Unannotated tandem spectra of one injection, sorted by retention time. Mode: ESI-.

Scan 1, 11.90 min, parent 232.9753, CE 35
59.0136: 655
154.9471: 208
172.9572: 49
188.9853: 41
214.9136: 1000

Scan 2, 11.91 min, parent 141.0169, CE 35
59.0135: 1000

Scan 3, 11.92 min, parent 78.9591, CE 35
50.7143: 27
54.7258: 21
55.1784: 27
62.6253: 21
62.9638: 41
64.6359: 22
68.4694: 24
68.5016: 23
71.1312: 22
76.4545: 21
78.9587: 1000

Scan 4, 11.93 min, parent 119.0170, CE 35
59.0135: 1000

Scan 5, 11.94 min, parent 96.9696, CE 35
78.9587: 1000
96.9693: 85

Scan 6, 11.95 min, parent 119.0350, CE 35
59.0135: 1000

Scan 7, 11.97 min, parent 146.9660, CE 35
59.0135: 62
61.9881: 1000
76.9698: 147
85.0292: 47
94.9804: 42
144.9959: 87

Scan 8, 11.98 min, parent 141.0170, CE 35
59.0135: 1000

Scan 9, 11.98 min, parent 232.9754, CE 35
59.0135: 359
154.9470: 176
172.9573: 69
214.9134: 1000

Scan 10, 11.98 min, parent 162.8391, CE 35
56.9384: 22
59.0136: 71
85.9159: 21
91.0188: 32
93.0343: 29
118.9926: 46
119.0499: 48
121.0407: 24
121.0659: 26
134.0469: 73
135.0450: 52
144.9961: 28
162.8389: 1000

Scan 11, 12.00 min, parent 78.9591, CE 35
50.6613: 21
50.7142: 33
51.6782: 21
52.8624: 24
62.9640: 54
63.5953: 23
78.9588: 1000

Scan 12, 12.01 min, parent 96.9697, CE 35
78.9587: 1000
96.9692: 87

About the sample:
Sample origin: Homo sapiens
Instrument: Thermo Orbitrap Fusion Lumos Tribrid
Sample: method: HILIC negative mode; clinical group: leukemia; material: pre-infusion CD19 CAR-T cells; sample source: CAR-T cells; outcome: Short term responders
Data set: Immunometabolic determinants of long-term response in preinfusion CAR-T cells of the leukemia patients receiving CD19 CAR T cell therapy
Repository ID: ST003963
